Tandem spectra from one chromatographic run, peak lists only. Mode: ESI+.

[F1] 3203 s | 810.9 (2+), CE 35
609.3 (5), 666.0 (18), 671.4 (4), 679.9 (39), 680.6 (26), 681.4 (6), 722.7 (12), 727.7 (9), 736.6 (100), 737.5 (28), 788.2 (25), 792.8 (6), 793.6 (6), 1065.6 (6), 1164.6 (26), 1165.6 (10), 1221.8 (14), 1222.6 (5)

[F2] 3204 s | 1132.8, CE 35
1043.4 (4), 1101.4 (100), 1102.6 (6)

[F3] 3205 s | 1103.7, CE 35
339.4 (5), 485.4 (9), 486.3 (9), 504.3 (5), 607.3 (6), 632.4 (5), 647.4 (16), 648.3 (9), 665.4 (100), 666.4 (35), 667.5 (6), 834.5 (5), 892.3 (12), 893.3 (5), 1043.4 (28), 1044.4 (18), 1083.7 (20), 1084.7 (13)

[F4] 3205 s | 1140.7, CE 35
1010.6 (6), 1054.7 (3), 1081.6 (100), 1082.6 (59), 1083.7 (21), 1084.7 (7), 1121.7 (40), 1122.8 (20), 1123.9 (11)

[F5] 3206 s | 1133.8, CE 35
665.3 (4), 1043.6 (3), 1101.5 (100), 1102.5 (55)

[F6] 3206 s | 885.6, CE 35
547.4 (68), 548.4 (19), 575.2 (5), 579.4 (8), 606.4 (12), 607.3 (100), 608.4 (37), 857.7 (14), 858.8 (6)

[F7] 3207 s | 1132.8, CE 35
1101.4 (100), 1102.5 (6)

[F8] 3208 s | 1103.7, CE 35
339.2 (6), 485.4 (16), 486.4 (11), 504.4 (6), 607.4 (9), 632.5 (6), 647.3 (17), 648.2 (9), 665.4 (100), 666.3 (41), 667.3 (7), 834.4 (6), 892.3 (14), 893.4 (6), 1043.5 (24), 1044.5 (15), 1083.6 (22), 1084.6 (14)

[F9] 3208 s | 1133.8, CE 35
1101.5 (100), 1102.5 (51)

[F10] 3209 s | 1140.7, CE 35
1010.6 (4), 1053.7 (4), 1081.0 (7), 1081.7 (100), 1082.6 (67), 1083.6 (25), 1084.6 (5), 1121.8 (31), 1122.8 (20), 1123.8 (8), 1124.9 (4)

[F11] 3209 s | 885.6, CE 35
547.2 (67), 548.4 (23), 575.3 (3), 579.3 (4), 605.9 (5), 606.8 (8), 607.4 (100), 608.4 (29), 827.6 (3), 857.6 (15), 858.7 (10)

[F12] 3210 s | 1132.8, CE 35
665.4 (3), 1043.5 (4), 1101.4 (100), 1102.4 (4)

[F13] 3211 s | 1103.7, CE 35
485.4 (10), 486.4 (9), 504.2 (6), 607.4 (10), 608.4 (6), 632.5 (6), 647.3 (17), 648.3 (7), 665.3 (100), 666.3 (46), 667.4 (10), 745.3 (5), 892.4 (13), 1043.5 (32), 1044.5 (14), 1083.7 (24), 1084.6 (18), 1085.7 (5)

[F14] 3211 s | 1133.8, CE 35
1101.5 (100), 1102.5 (46)

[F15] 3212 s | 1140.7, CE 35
1010.6 (5), 1011.8 (3), 1053.8 (3), 1081.6 (100), 1082.6 (49), 1083.7 (22), 1084.7 (4), 1111.7 (3), 1121.7 (41), 1122.7 (19), 1123.7 (8)

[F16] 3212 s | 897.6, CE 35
309.6 (28), 335.3 (55), 347.3 (22), 380.2 (29), 545.0 (20), 593.3 (8), 626.5 (20), 687.4 (29), 736.6 (100), 768.8 (38), 769.8 (36), 785.6 (20), 861.4 (19), 877.5 (12), 879.5 (11)

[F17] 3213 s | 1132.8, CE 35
665.4 (4), 1043.5 (4), 1101.5 (100), 1102.5 (5)

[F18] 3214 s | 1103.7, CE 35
339.3 (7), 485.3 (13), 486.3 (17), 607.3 (13), 632.3 (11), 647.5 (23), 648.3 (7), 665.4 (100), 666.3 (41), 667.4 (9), 834.3 (8), 859.4 (7), 892.6 (12), 1043.4 (36), 1044.4 (26), 1045.5 (11), 1083.6 (26), 1084.7 (16)

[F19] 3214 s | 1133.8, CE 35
1043.7 (3), 1101.5 (100), 1102.5 (53)

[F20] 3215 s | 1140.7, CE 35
1010.6 (5), 1053.9 (6), 1081.0 (7), 1081.6 (100), 1082.7 (65), 1083.7 (26), 1084.7 (5), 1112.6 (3), 1121.7 (35), 1122.7 (27), 1123.7 (16), 1124.7 (3)

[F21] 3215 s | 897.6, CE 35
308.3 (29), 348.7 (14), 380.3 (35), 385.3 (17), 514.3 (37), 543.6 (26), 548.1 (75), 575.2 (20), 588.4 (26), 697.5 (42), 724.5 (83), 767.4 (50), 783.6 (52), 793.6 (30), 845.1 (46), 853.7 (59), 866.9 (100), 878.8 (97)

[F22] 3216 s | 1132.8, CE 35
1101.4 (100), 1102.6 (4)

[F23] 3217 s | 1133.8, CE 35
1043.6 (3), 1101.5 (100), 1102.5 (55)

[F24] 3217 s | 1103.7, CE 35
485.4 (14), 486.3 (11), 607.3 (10), 632.3 (7), 647.3 (24), 648.4 (11), 665.3 (100), 666.3 (39), 667.4 (10), 891.5 (7), 892.4 (12), 893.4 (6), 1043.5 (33), 1044.5 (18), 1045.5 (9), 1083.7 (26), 1084.7 (18), 1085.6 (7)

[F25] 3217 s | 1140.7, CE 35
1011.7 (4), 1053.7 (4), 1081.6 (100), 1082.6 (60), 1083.6 (22), 1084.6 (10), 1121.7 (48), 1122.8 (22), 1123.9 (7)

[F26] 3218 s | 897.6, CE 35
310.1 (35), 373.4 (43), 391.3 (44), 534.2 (39), 541.6 (38), 573.7 (43), 701.5 (30), 723.4 (53), 758.9 (29), 767.4 (57), 768.6 (100), 783.3 (72), 793.4 (43), 829.1 (33), 865.7 (30), 878.6 (33), 879.6 (33), 880.7 (37)

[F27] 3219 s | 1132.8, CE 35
1043.5 (4), 1101.5 (100), 1102.7 (4)

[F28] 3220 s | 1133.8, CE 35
1101.5 (100), 1102.5 (48)

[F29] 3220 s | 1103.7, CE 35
339.3 (6), 485.4 (14), 486.4 (11), 607.3 (14), 647.3 (21), 648.4 (10), 665.4 (100), 666.3 (41), 667.4 (7), 834.4 (6), 891.6 (6), 892.5 (13), 893.4 (7), 1043.4 (35), 1044.5 (20), 1045.5 (6), 1083.6 (22), 1084.6 (19)

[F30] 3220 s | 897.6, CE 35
376.0 (52), 429.1 (49), 441.5 (100), 559.4 (33), 611.5 (41), 641.6 (42), 717.6 (71), 724.6 (70), 742.9 (64), 767.4 (40), 801.9 (23), 818.4 (39), 825.9 (38), 830.1 (47), 845.6 (27), 861.7 (42), 863.6 (37), 867.6 (39)

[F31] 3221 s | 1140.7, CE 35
1010.7 (4), 1081.6 (100), 1082.7 (50), 1083.7 (24), 1084.7 (4), 1121.6 (42), 1122.7 (21), 1123.7 (11), 1124.9 (4)

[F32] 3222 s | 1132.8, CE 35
1043.4 (6), 1083.6 (4), 1101.4 (100), 1102.5 (3)

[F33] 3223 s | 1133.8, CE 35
1044.4 (4), 1101.5 (100), 1102.6 (51)

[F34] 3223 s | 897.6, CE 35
312.0 (24), 382.1 (37), 409.8 (31), 449.7 (17), 489.2 (9), 538.5 (59), 588.8 (51), 618.8 (71), 641.2 (40), 643.4 (88), 722.7 (12), 723.7 (27), 729.3 (35), 759.8 (68), 767.5 (100), 779.8 (14), 810.6 (28), 847.4 (36)

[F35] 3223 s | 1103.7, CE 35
339.3 (6), 485.3 (23), 486.3 (14), 504.3 (5), 607.2 (11), 632.3 (8), 647.3 (20), 648.3 (11), 665.3 (100), 666.3 (43), 667.4 (10), 892.4 (16), 893.5 (7), 1043.5 (38), 1044.5 (21), 1045.5 (6), 1083.7 (28), 1084.6 (11)

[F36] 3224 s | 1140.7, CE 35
1010.7 (4), 1081.6 (100), 1082.7 (57), 1083.7 (18), 1084.7 (8), 1111.3 (4), 1121.1 (6), 1121.7 (32), 1122.7 (25), 1123.6 (8)

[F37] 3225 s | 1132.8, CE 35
1043.5 (5), 1101.5 (100), 1102.6 (3)

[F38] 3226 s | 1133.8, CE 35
1101.5 (100), 1102.5 (42)

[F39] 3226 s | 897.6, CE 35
355.4 (16), 401.6 (36), 460.4 (100), 478.9 (84), 491.2 (22), 497.2 (50), 544.7 (32), 559.5 (22), 562.5 (18), 791.3 (38), 880.8 (20)

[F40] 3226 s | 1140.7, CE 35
1010.7 (5), 1053.6 (6), 1081.6 (100), 1082.7 (57), 1083.7 (17), 1084.6 (5), 1112.6 (4), 1121.6 (41), 1122.7 (22), 1123.7 (11), 1124.9 (4)

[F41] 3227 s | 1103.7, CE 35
485.4 (13), 486.3 (12), 607.4 (8), 608.5 (7), 647.4 (20), 648.4 (10), 665.3 (100), 666.3 (34), 667.4 (8), 834.4 (8), 859.3 (7), 892.5 (15), 893.5 (9), 1043.5 (40), 1044.6 (24), 1045.5 (7), 1083.6 (22), 1084.7 (14)

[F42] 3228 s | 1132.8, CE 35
665.3 (5), 1043.5 (5), 1083.7 (4), 1101.4 (100), 1102.4 (4)

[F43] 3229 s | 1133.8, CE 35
1043.6 (3), 1101.5 (100), 1102.5 (48)

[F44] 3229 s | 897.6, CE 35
298.4 (60), 434.4 (31), 503.2 (30), 508.2 (63), 583.1 (29), 654.4 (62), 678.9 (28), 766.6 (93), 767.3 (74), 768.4 (35), 784.8 (23), 811.5 (96), 825.7 (95), 829.0 (50), 839.8 (29), 865.7 (23), 877.7 (100), 878.8 (59)

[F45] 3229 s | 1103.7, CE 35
339.3 (8), 485.4 (12), 486.3 (14), 607.3 (10), 632.3 (8), 647.4 (25), 648.4 (6), 665.3 (100), 666.4 (40), 667.5 (8), 834.3 (6), 892.4 (14), 1043.4 (34), 1044.5 (21), 1045.6 (7), 1083.6 (27), 1084.6 (16), 1085.6 (6)

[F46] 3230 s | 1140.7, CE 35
1010.5 (5), 1081.6 (100), 1082.6 (64), 1083.7 (21), 1084.8 (8), 1121.6 (46), 1122.6 (29), 1123.6 (4)

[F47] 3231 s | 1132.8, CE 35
1101.4 (100), 1102.4 (6)

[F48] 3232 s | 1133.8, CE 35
1044.5 (4), 1101.5 (100), 1102.5 (50)

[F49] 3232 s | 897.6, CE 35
317.0 (53), 425.4 (32), 477.5 (31), 538.3 (100), 538.9 (21), 567.7 (34), 589.9 (61), 600.6 (42), 643.5 (60), 672.6 (50), 723.6 (28), 724.8 (35), 764.5 (34), 768.5 (41), 787.6 (62), 808.1 (86), 833.8 (67), 843.2 (31)

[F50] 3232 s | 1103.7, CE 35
339.2 (9), 485.4 (12), 486.3 (10), 504.5 (4), 607.3 (8), 647.4 (13), 648.4 (7), 665.3 (100), 666.5 (31), 667.4 (5), 745.7 (5), 892.4 (13), 893.3 (5), 1043.5 (31), 1044.4 (16), 1045.6 (7), 1083.7 (17), 1084.7 (12)

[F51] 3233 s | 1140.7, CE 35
1053.6 (3), 1054.7 (3), 1081.6 (100), 1082.7 (55), 1083.7 (20), 1084.7 (4), 1111.7 (3), 1121.7 (38), 1122.6 (25), 1123.6 (6), 1124.5 (3)

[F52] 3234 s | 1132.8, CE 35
1043.4 (4), 1083.7 (4), 1101.5 (100), 1102.4 (6)

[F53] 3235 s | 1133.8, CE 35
1043.6 (3), 1101.5 (100), 1102.5 (58)

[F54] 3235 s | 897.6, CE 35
376.1 (23), 377.9 (40), 429.3 (65), 479.5 (36), 532.5 (51), 571.3 (37), 626.6 (28), 642.7 (28), 672.2 (77), 700.7 (33), 739.4 (67), 767.9 (31), 768.6 (99), 787.8 (45), 808.0 (20), 821.6 (49), 860.7 (100), 865.6 (21)

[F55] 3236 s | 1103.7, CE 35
485.4 (15), 486.3 (10), 514.4 (5), 607.2 (10), 632.3 (6), 647.4 (19), 648.5 (10), 665.3 (100), 666.4 (41), 667.4 (8), 859.5 (6), 891.6 (6), 892.4 (12), 1043.4 (33), 1044.5 (24), 1045.6 (7), 1083.6 (22), 1084.6 (12)

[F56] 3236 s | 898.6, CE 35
293.3 (27), 308.1 (100), 376.0 (80), 521.6 (27), 577.5 (49), 637.5 (48), 641.3 (48), 645.7 (64), 655.4 (52), 672.6 (42), 674.6 (40), 767.2 (57), 768.7 (71), 791.2 (56), 801.5 (56), 847.6 (57), 867.4 (70), 880.6 (87)

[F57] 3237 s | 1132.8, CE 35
665.2 (4), 1043.6 (4), 1101.5 (100), 1102.4 (9)

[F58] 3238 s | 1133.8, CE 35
1044.5 (3), 1101.4 (100), 1102.5 (57)

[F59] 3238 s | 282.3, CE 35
95.1 (5), 97.2 (5), 109.2 (4), 114.2 (4), 135.2 (7), 137.2 (4), 142.0 (4), 149.2 (9), 163.3 (7), 177.3 (7), 191.2 (5), 198.3 (5), 212.3 (5), 226.4 (4), 247.3 (75), 248.4 (16), 265.2 (100), 266.3 (18)

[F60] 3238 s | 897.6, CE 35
310.3 (24), 376.2 (54), 408.3 (36), 544.4 (51), 577.4 (52), 633.5 (78), 710.4 (79), 712.6 (43), 724.7 (63), 735.7 (53), 739.5 (45), 767.5 (61), 768.6 (46), 804.8 (24), 846.4 (91), 861.4 (100), 868.7 (34), 878.6 (62)

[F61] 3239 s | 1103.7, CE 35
339.4 (9), 485.4 (12), 486.3 (11), 536.4 (5), 607.5 (14), 632.3 (9), 647.4 (22), 648.4 (12), 665.3 (100), 666.3 (38), 667.4 (11), 892.5 (11), 1043.4 (34), 1044.6 (16), 1045.6 (6), 1083.6 (24), 1084.7 (15), 1085.6 (9)

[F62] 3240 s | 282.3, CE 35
95.1 (4), 109.0 (4), 114.2 (4), 128.2 (4), 135.2 (7), 149.2 (10), 151.2 (4), 156.2 (4), 163.2 (8), 177.2 (7), 184.2 (5), 191.3 (4), 212.2 (5), 226.2 (4), 247.3 (82), 248.4 (19), 265.3 (100), 266.4 (18)

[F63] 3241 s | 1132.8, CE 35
1043.5 (4), 1101.5 (100), 1102.6 (6)

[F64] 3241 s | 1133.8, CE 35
1101.5 (100), 1102.5 (56)

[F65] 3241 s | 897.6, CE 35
310.3 (14), 376.1 (21), 503.2 (44), 546.3 (32), 564.3 (42), 573.6 (37), 611.4 (21), 630.6 (28), 675.3 (58), 723.6 (100), 727.9 (38), 758.7 (14), 768.0 (45), 768.7 (67), 785.5 (39), 839.2 (21), 853.5 (12), 867.1 (39)

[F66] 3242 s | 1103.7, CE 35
339.3 (11), 485.3 (14), 486.3 (12), 607.4 (9), 608.4 (7), 632.3 (7), 647.4 (26), 648.3 (9), 665.3 (100), 666.3 (45), 667.4 (8), 834.4 (6), 892.4 (11), 1043.4 (36), 1044.4 (24), 1045.5 (10), 1083.6 (21), 1084.6 (20)

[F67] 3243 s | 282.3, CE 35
95.1 (5), 109.0 (5), 111.2 (5), 123.2 (5), 128.2 (4), 135.2 (8), 149.2 (9), 151.1 (5), 163.2 (10), 177.3 (7), 184.3 (5), 191.3 (5), 198.2 (5), 212.3 (7), 247.3 (93), 248.4 (17), 265.3 (100), 266.3 (18)

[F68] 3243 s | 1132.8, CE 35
1043.5 (4), 1101.4 (100), 1102.6 (5)

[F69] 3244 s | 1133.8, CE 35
1043.5 (4), 1101.5 (100), 1102.5 (46)

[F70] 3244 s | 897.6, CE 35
281.1 (20), 308.3 (11), 375.8 (13), 467.6 (15), 487.8 (13), 577.2 (23), 591.5 (57), 636.5 (14), 652.0 (18), 655.7 (100), 673.6 (25), 735.3 (66), 750.5 (43), 767.7 (24), 785.4 (33), 822.5 (11), 879.7 (26), 881.6 (38)

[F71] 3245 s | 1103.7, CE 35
339.3 (5), 485.3 (11), 486.3 (9), 504.3 (6), 607.3 (10), 647.4 (16), 648.5 (11), 665.4 (100), 666.4 (36), 667.5 (8), 745.4 (5), 892.4 (14), 893.4 (4), 1043.5 (27), 1044.5 (21), 1045.5 (5), 1083.6 (18), 1084.7 (13)

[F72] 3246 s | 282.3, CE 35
97.2 (4), 109.2 (5), 111.0 (5), 128.0 (5), 135.2 (7), 137.2 (4), 149.2 (11), 151.2 (4), 163.1 (8), 170.2 (5), 177.3 (8), 191.2 (6), 198.2 (6), 212.2 (5), 247.2 (84), 248.3 (16), 265.3 (100), 266.3 (18)

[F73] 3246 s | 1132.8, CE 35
1101.4 (100), 1102.4 (4)

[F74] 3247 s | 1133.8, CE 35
1101.5 (100), 1102.5 (46)

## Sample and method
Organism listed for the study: Solanum melongena
Instrument: LTQ-FT (Thermo Fisher Scientific)
This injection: organism: Solanum melongena; tissue: flesh of fruit; cultivar: Senryounigou
Project: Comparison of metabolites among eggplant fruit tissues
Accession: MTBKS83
